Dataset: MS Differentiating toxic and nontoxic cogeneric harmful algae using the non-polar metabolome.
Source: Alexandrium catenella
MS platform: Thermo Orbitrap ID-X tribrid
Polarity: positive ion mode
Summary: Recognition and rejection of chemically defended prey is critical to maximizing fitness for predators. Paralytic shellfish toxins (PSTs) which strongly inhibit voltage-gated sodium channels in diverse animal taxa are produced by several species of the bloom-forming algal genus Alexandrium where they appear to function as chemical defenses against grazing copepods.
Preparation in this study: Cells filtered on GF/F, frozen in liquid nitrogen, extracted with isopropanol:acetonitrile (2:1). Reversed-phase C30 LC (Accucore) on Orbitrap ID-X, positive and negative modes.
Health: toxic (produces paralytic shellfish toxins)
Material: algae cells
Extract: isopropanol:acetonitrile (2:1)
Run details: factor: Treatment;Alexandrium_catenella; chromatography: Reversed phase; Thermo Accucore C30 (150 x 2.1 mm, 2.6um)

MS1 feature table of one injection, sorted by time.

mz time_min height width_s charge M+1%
434.384 2.72 7.8e5 3 1 24
730.526 2.73 1.4e6 3 1 57
565.404 2.73 6.6e5 5 - -
610.489 2.73 6.3e5 4 - -
643.293 2.74 3.4e6 2 1 31
708.415 2.74 3.2e6 3 1 60
746.596 2.74 2.9e6 2 - -
722.431 2.74 2.7e6 3 1 35
666.368 2.74 2.4e6 3 1 39
741.640 2.74 1.8e6 2 - -
764.606 2.74 1.7e6 2 - -
759.651 2.74 1.5e6 2 - -
714.552 2.74 1.3e6 3 1 46
402.338 2.74 1.1e6 2 - -
770.577 2.74 1.0e6 2 - -
788.678 2.74 8.3e5 2 - -
702.552 2.74 7.6e5 2 - -
758.578 2.74 7.4e5 4 - -
376.342 2.74 6.9e5 3 - -
259.190 2.74 6.7e5 6 - -
647.449 2.74 6.3e5 2 - -
770.668 2.74 6.2e5 2 - -
782.485 2.74 5.7e5 4 1 38
768.578 2.74 5.3e5 3 - -
427.195 2.74 5.2e5 2 - -
621.311 2.75 3.5e6 3 1 35
578.445 2.75 2.2e6 3 1 35
396.347 2.75 1.8e6 3 1 20
772.500 2.75 1.3e6 3 1 56
359.316 2.75 8.9e5 3 - -
341.305 2.75 6.2e5 4 - -
680.531 2.75 5.6e5 2 - -
686.520 2.75 4.8e5 4 - -
764.568 2.75 4.6e5 2 1 54
732.541 2.76 2.3e6 4 1 59
1150.794 2.76 1.3e6 3 1 87
594.494 2.77 5.7e5 3 - -
622.447 2.77 4.7e5 6 - -
767.474 2.78 2.8e6 4 1 39
868.594 2.78 1.9e6 4 1 49
850.604 2.78 1.8e6 4 1 68
173.449 2.78 1.2e6 5 - -
749.462 2.78 9.3e5 3 1 54
904.524 2.78 8.5e5 6 1 62
810.515 2.78 7.7e5 4 - -
830.541 2.78 5.1e5 3 1 52
1741.050 2.79 4.1e6 3 1 127
854.578 2.79 2.3e6 4 1 54
850.560 2.79 2.0e6 4 1 47
1520.943 2.79 1.4e6 3 1 86
810.496 2.79 1.4e6 6 1 38
848.625 2.79 1.3e6 4 1 66
587.410 2.79 6.7e5 3 - -
333.242 2.79 4.9e5 2 - -
257.190 2.79 4.7e5 4 - -
818.605 2.80 4.3e6 6 1 22
811.511 2.80 2.2e6 4 1 46
880.688 2.80 1.0e6 3 1 48
751.555 2.80 9.1e5 2 - -
642.494 2.80 4.9e5 6 - -
826.546 2.80 4.7e5 4 - -
798.515 2.80 4.7e5 3 - -
956.682 2.81 4.0e6 5 1 67
794.556 2.81 3.2e6 3 1 53
835.591 2.81 2.8e6 3 1 29
886.583 2.81 8.1e5 6 1 81
805.429 2.81 8.0e5 5 1 67
847.554 2.81 4.6e5 3 - -
756.541 2.82 3.3e6 3 1 39
834.588 2.82 3.2e6 3 - -
728.568 2.82 3.2e6 4 1 45
789.570 2.82 1.3e6 3 - -
842.599 2.82 8.7e5 3 1 60
854.509 2.82 6.7e5 4 - -
598.468 2.83 2.6e6 4 1 34
786.551 2.83 2.5e6 3 1 49
416.373 2.83 2.1e6 3 - -
934.641 2.83 1.8e6 3 1 80
800.567 2.83 1.5e6 3 1 41
436.342 2.83 1.3e6 3 - -
806.557 2.83 1.3e6 3 1 58
979.539 2.83 9.9e5 6 1 74
478.389 2.83 8.5e5 4 - -
894.667 2.83 6.6e5 3 - -
492.405 2.83 6.0e5 2 - -
341.353 2.83 5.5e5 3 - -
360.326 2.83 1.5e6 3 1 28
950.584 2.83 1.0e6 4 1 62
1418.923 2.83 9.4e5 3 1 104
864.575 2.83 6.9e5 4 1 63
706.525 2.83 5.5e5 6 - -
874.641 2.84 1.8e6 4 1 59
940.651 2.84 1.6e6 4 1 44
850.583 2.84 1.4e6 4 1 57
734.557 2.84 9.3e5 2 - -
774.516 2.85 1.0e6 3 1 38
1180.630 2.85 5.7e5 3 - -
1750.035 2.86 5.6e5 6 - -
550.468 2.86 5.2e5 4 - -
588.484 2.86 4.6e5 5 - -
1004.630 2.87 3.0e6 5 1 67
988.664 2.87 1.7e6 5 1 65
868.651 2.87 1.4e6 5 1 73
1745.080 2.88 4.3e6 4 1 125
1554.997 2.88 3.2e6 3 1 107
750.552 2.88 2.7e6 4 1 62
607.436 2.88 2.6e6 4 1 47
1568.053 2.88 2.5e6 4 1 97
333.242 2.88 1.9e6 3 1 26
784.573 2.88 1.8e6 7 1 66
340.357 2.88 1.6e6 4 1 31
574.468 2.88 1.3e6 3 1 33
635.467 2.88 8.9e5 4 - -
769.489 2.88 8.7e5 4 1 47
1046.678 2.88 8.0e5 5 1 68
1377.968 2.88 7.8e5 3 1 74
762.552 2.88 7.8e5 4 1 59
1060.693 2.88 7.7e5 4 1 43
1585.079 2.88 7.7e5 3 1 83
898.662 2.88 6.6e5 6 - -
1760.624 2.88 5.7e5 2 2 149
984.563 2.88 5.3e5 6 - -
807.445 2.88 4.8e5 4 - -
797.520 2.88 4.7e5 3 - -
744.541 2.89 3.0e6 3 1 45
173.448 2.89 9.1e5 8 - -
732.562 2.89 7.9e5 4 1 48
988.599 2.89 7.0e5 4 - -
1935.666 2.89 6.7e5 3 1 73
856.594 2.89 6.3e5 5 1 81
902.614 2.89 6.3e5 6 1 84
870.609 2.89 5.6e5 4 - -
677.495 2.89 5.6e5 2 - -
803.586 2.89 5.1e5 6 - -
600.483 2.89 4.9e5 4 - -
1559.951 2.90 1.8e6 5 1 104
800.604 2.90 1.7e6 3 - -
1751.039 2.90 9.8e5 5 1 56
490.374 2.90 7.6e5 2 - -
676.491 2.90 6.4e5 4 - -
1940.120 2.90 6.1e5 3 1 99
754.604 2.90 5.9e5 3 1 54
437.483 2.91 2.5e6 3 1 28
905.574 2.91 1.3e6 4 1 89
889.602 2.91 7.7e5 4 - -
975.667 2.91 7.5e5 3 - -
772.615 2.91 6.5e5 3 - -
810.515 2.91 6.2e5 3 1 46
938.672 2.91 6.1e5 8 1 83
878.635 2.91 5.9e5 3 - -
609.487 2.91 5.4e5 5 - -
840.641 2.91 4.6e5 3 - -
760.594 2.91 4.6e5 4 - -
824.522 2.92 3.6e6 3 1 52
788.567 2.92 3.4e6 3 1 53
776.568 2.92 3.2e6 3 1 51
850.560 2.92 2.0e6 6 1 69
1000.599 2.92 1.6e6 3 1 68
802.583 2.92 9.8e5 7 - -
776.233 2.92 9.1e5 3 1 49
819.608 2.92 8.5e5 3 - -
989.602 2.92 5.4e5 4 - -
830.578 2.93 1.5e6 3 1 50
936.656 2.93 7.6e5 4 1 46
826.583 2.93 6.9e5 2 1 62
952.599 2.94 1.2e6 4 1 49
773.576 2.94 6.1e5 4 - -
959.701 2.94 4.5e5 3 - -
952.687 2.94 1.8e6 4 1 63
875.636 2.94 1.8e6 3 1 55
436.342 2.94 1.0e6 6 - -
1419.927 2.94 7.7e5 7 1 59
416.373 2.94 7.5e5 6 1 34
932.602 2.94 5.8e5 3 1 59
785.448 2.94 5.7e5 3 1 40
478.389 2.94 5.6e5 6 - -
759.661 2.95 1.4e6 5 1 42
796.615 2.95 1.1e6 3 1 50
726.552 2.95 1.0e6 6 - -
506.442 2.95 9.1e5 3 1 46
937.557 2.95 4.9e5 3 1 48
391.366 2.96 1.7e6 3 1 26
871.620 2.96 1.7e6 4 1 68
414.442 2.96 1.1e6 4 1 31
710.578 2.96 9.7e5 4 1 42
413.421 2.96 9.4e5 3 1 34
442.473 2.96 7.6e5 5 1 28
759.743 2.96 7.6e5 2 1 57
896.682 2.96 4.8e5 6 1 65
846.609 2.97 7.8e5 4 - -
793.487 2.97 5.5e5 3 1 34
836.604 2.98 3.5e6 3 1 60
1418.923 2.98 8.3e5 6 - -
720.541 2.99 4.3e6 4 1 43
788.531 2.99 2.0e6 4 1 45
958.698 2.99 5.2e5 6 - -
787.693 2.99 4.5e5 5 1 74
1163.881 3.00 1.7e6 3 1 93
838.527 3.00 1.5e6 4 1 39
706.719 3.00 1.3e6 5 1 54
852.599 3.00 1.1e6 3 1 83
732.541 3.00 1.0e6 4 1 46
359.258 3.00 7.3e5 4 - -
762.552 3.00 6.7e5 4 - -
1228.705 3.00 5.4e5 3 1 64
668.546 3.00 5.4e5 4 - -
762.531 3.00 4.8e5 5 1 66
837.531 3.00 4.8e5 3 - -
1611.984 3.01 4.7e6 3 1 111
600.484 3.01 2.7e6 4 1 36
839.542 3.01 1.6e6 3 - -
882.609 3.01 1.6e6 4 - -
795.505 3.01 8.2e5 3 - -
419.316 3.01 7.9e5 7 - -
771.588 3.02 4.6e6 3 1 46
801.553 3.02 3.9e6 3 1 58
1002.615 3.02 3.5e6 4 1 66
633.452 3.02 3.1e6 4 1 43
752.568 3.02 2.9e6 4 1 47
1751.053 3.02 1.5e6 3 1 117
896.625 3.02 1.0e6 4 1 55
331.227 3.02 8.1e5 4 1 33
670.526 3.03 1.8e6 4 1 43
752.589 3.03 1.7e6 4 1 43
984.587 3.03 5.4e5 3 - -
829.584 3.03 5.3e5 4 1 48
856.524 3.04 3.4e6 4 1 48
736.573 3.04 2.2e6 3 1 53
666.552 3.04 2.0e6 4 1 44
882.667 3.04 1.4e6 2 1 71
657.513 3.04 1.3e6 6 1 20
828.599 3.04 1.2e6 4 1 57
1550.990 3.04 1.2e6 3 1 98
685.545 3.04 1.0e6 6 - -
878.636 3.04 9.8e5 3 1 60
746.578 3.04 9.3e5 4 1 39
915.631 3.04 6.7e5 3 - -
508.557 3.04 6.1e5 3 - -
662.499 3.04 5.4e5 3 - -
864.656 3.04 5.1e5 4 - -
824.531 3.04 4.7e5 3 - -
324.326 3.05 6.9e5 3 - -
784.525 3.05 5.4e5 4 1 58
727.591 3.05 5.2e5 4 - -
842.593 3.05 4.6e5 3 - -
882.667 3.05 2.0e6 4 1 51
761.448 3.05 1.1e6 4 1 35
656.510 3.06 3.2e6 6 - -
684.541 3.06 2.6e6 5 - -
830.509 3.06 2.6e6 4 1 49
726.588 3.06 1.8e6 5 1 38
880.651 3.06 1.7e6 5 1 57
740.604 3.06 1.4e6 5 1 37
978.615 3.06 1.1e6 3 1 59
776.568 3.06 6.0e5 4 - -
758.557 3.07 3.7e6 4 1 51
614.499 3.07 2.5e6 3 1 33
1066.652 3.08 3.5e6 4 1 64
312.326 3.08 1.7e6 3 1 26
788.531 3.08 1.4e6 4 1 56
661.465 3.08 8.4e5 2 - -
710.557 3.08 7.7e5 3 1 41
1071.608 3.08 4.8e5 2 - -
462.415 3.08 4.8e5 3 - -
338.342 3.09 2.0e6 4 1 19
868.570 3.09 1.1e6 3 1 68
675.676 3.09 9.7e5 4 1 45
824.565 3.09 7.0e5 3 1 41
682.526 3.09 6.8e5 3 - -
822.609 3.09 5.9e5 4 - -
939.675 3.10 1.2e6 9 - -
742.562 3.12 1.7e6 3 1 37
708.562 3.12 1.6e6 4 1 52
333.242 3.12 1.6e6 2 - -
796.572 3.12 9.0e5 4 - -
742.583 3.12 8.1e5 6 1 33
1522.052 3.12 7.3e5 3 - -
768.540 3.12 7.1e5 4 - -
884.625 3.12 7.1e5 4 1 80
780.353 3.12 5.0e5 5 - -
635.467 3.13 2.6e6 3 1 32
1616.014 3.13 2.5e6 3 1 92
670.468 3.13 2.4e6 3 1 34
600.484 3.13 2.3e6 3 1 36
760.573 3.13 2.3e6 4 1 74
173.449 3.13 1.4e6 5 - -
840.543 3.13 1.1e6 3 - -
698.500 3.13 9.4e5 4 - -
790.610 3.13 9.2e5 4 1 62
797.520 3.13 9.1e5 3 - -
774.610 3.13 5.9e5 3 - -
940.678 3.13 4.9e5 8 - -
792.897 3.13 4.9e5 5 - -
622.525 3.14 3.6e6 4 1 37
826.546 3.14 6.1e5 3 - -
898.640 3.14 5.6e5 4 - -
627.481 3.14 5.5e5 3 - -
1439.022 3.15 2.2e6 3 1 119
876.656 3.15 1.1e6 4 - -
835.476 3.15 5.3e5 5 - -
938.672 3.16 1.8e6 10 - -
642.473 3.16 9.5e5 14 - -
740.546 3.16 7.1e5 4 - -
1446.954 3.16 6.2e5 6 1 130
838.546 3.16 3.8e6 3 1 51
587.410 3.16 1.2e6 4 1 40
843.502 3.16 9.0e5 3 - -
1028.630 3.16 8.0e5 3 1 61
383.400 3.16 7.4e5 3 - -
837.479 3.16 5.5e5 3 - -
1580.025 3.16 4.6e5 3 - -
605.420 3.17 1.7e6 3 1 42
331.227 3.17 7.5e5 4 - -
436.342 3.17 7.5e5 4 - -
919.590 3.17 4.7e5 7 - -
888.635 3.18 2.5e6 3 1 66
870.588 3.18 1.2e6 5 1 65
1231.815 3.18 9.8e5 3 1 86
649.458 3.18 9.3e5 3 1 50
787.464 3.18 8.3e5 3 1 44
906.538 3.18 7.9e5 3 1 85
844.629 3.18 6.8e5 4 1 65
931.649 3.18 6.5e5 4 - -
616.515 3.18 6.5e5 3 - -
643.376 3.18 5.4e5 3 1 47
812.604 3.19 1.9e6 4 1 46
664.536 3.19 1.6e6 3 1 54
478.389 3.19 6.5e5 4 1 35
914.650 3.19 6.4e5 3 1 65
743.471 3.19 5.1e5 3 - -
795.502 3.20 2.9e6 2 1 53
1228.866 3.20 9.3e5 4 1 80
670.504 3.20 8.6e5 5 - -
831.618 3.20 8.2e5 9 - -
818.578 3.20 8.1e5 3 1 57
671.508 3.20 6.3e5 3 - -
976.664 3.20 5.4e5 4 1 55
738.515 3.21 2.1e6 3 1 53
814.583 3.21 1.8e6 3 1 60
1116.668 3.21 1.1e6 4 1 65
837.607 3.21 6.8e5 3 - -
930.645 3.22 8.5e5 10 - -
565.404 3.22 5.5e5 3 1 39
1016.637 3.23 2.1e6 4 1 66
842.615 3.24 1.0e6 4 1 29
1766.182 3.24 9.7e5 2 - -
879.979 3.24 9.3e5 4 - -
865.322 3.24 9.3e5 3 - -
880.993 3.24 6.3e5 3 - -
866.310 3.24 5.7e5 3 - -
910.559 3.24 5.1e5 2 - -
578.499 3.25 3.3e6 4 1 29
1767.185 3.25 1.7e6 2 - -
883.669 3.25 5.2e5 4 - -
838.615 3.25 4.5e5 4 - -
788.604 3.26 3.1e6 3 1 47
728.567 3.26 2.9e6 3 - -
377.284 3.26 6.3e5 3 - -
936.693 3.28 1.0e6 2 - -
882.666 3.28 8.7e5 4 - -
1850.491 3.28 7.6e5 7 - -
1930.923 3.29 2.4e6 4 - -
840.562 3.29 2.3e6 4 1 50
674.520 3.29 1.6e6 4 - -
814.620 3.29 9.2e5 3 - -
193.268 3.29 6.6e5 4 - -
670.468 3.30 4.9e6 4 1 41
368.389 3.30 3.6e6 4 1 31
1425.007 3.30 2.3e6 5 1 124
778.714 3.30 1.6e6 4 - -
766.504 3.30 1.5e6 4 - -
1931.425 3.30 1.2e6 4 - -
779.729 3.30 9.1e5 4 - -
767.493 3.30 7.1e5 4 - -
1556.632 3.30 5.1e5 3 - -
616.515 3.31 3.0e6 4 1 31
1566.119 3.31 2.9e6 4 1 97
698.499 3.31 6.6e5 5 - -
1566.621 3.31 6.1e5 3 - -
193.269 3.31 5.8e5 3 - -
808.524 3.32 4.4e6 3 1 45
844.630 3.32 2.6e6 4 1 45
173.448 3.32 2.3e6 5 - -
716.567 3.32 1.5e6 5 1 48
858.540 3.33 1.5e6 4 1 72
800.603 3.34 3.0e6 3 1 46
1446.954 3.34 8.2e5 4 - -
736.513 3.34 6.9e5 3 - -
1651.137 3.34 6.6e5 2 - -
1401.986 3.34 5.5e5 2 - -
816.598 3.35 1.2e6 3 - -
817.602 3.35 1.0e6 4 - -
740.531 3.35 9.0e5 3 - -
740.546 3.35 8.8e5 4 - -
862.542 3.36 6.2e5 3 1 79
392.288 3.36 5.6e5 4 - -
928.599 3.37 1.6e6 5 1 59
405.213 3.37 9.5e5 14 - -
816.562 3.37 8.6e5 2 1 39
638.964 3.37 8.3e5 4 - -
